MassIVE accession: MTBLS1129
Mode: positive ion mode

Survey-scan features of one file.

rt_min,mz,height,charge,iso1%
6.08,82.013,3.5e3,-,-
6.08,289.153,3.3e3,-,-
6.09,472.340,1.0e4,1,28
6.09,282.903,4.2e3,-,-
6.09,437.194,2.7e3,-,-
6.09,261.110,2.6e3,-,-
6.10,125.082,2.6e3,-,-
6.10,788.609,2.5e3,-,-
6.11,255.942,1.4e4,-,-
6.12,125.087,2.8e3,-,-
6.13,235.169,9.7e3,1,18
6.13,330.335,9.5e3,1,23
6.13,229.139,3.2e3,-,-
6.13,129.980,2.9e3,-,-
6.13,475.411,2.4e3,1,29
6.14,508.341,1.7e4,1,24
6.15,454.291,6.9e3,1,22
6.15,313.273,5.8e3,1,23
6.15,256.954,3.2e3,-,-
6.15,332.329,1.1e4,-,-
6.15,424.713,6.6e3,-,-
6.16,570.353,6.4e3,1,33
6.16,546.355,5.3e3,1,25
6.16,446.323,9.0e3,1,24
6.17,462.297,4.7e3,1,29
6.17,256.951,2.8e3,-,-
6.17,279.233,1.7e4,1,21
6.17,309.622,1.0e4,2,35
6.17,298.347,8.9e3,1,19
6.17,597.282,7.2e3,1,29
6.18,496.567,1.8e4,-,-
6.18,276.650,5.3e3,2,24
6.18,301.634,4.1e3,2,44
6.18,534.295,3.6e3,1,22
6.18,336.220,3.5e3,-,-
6.18,564.310,3.4e3,1,37
6.18,268.301,1.6e4,-,-
6.18,61.007,5.8e3,-,-
6.19,268.298,1.4e4,1,22
6.19,337.271,4.4e3,1,21
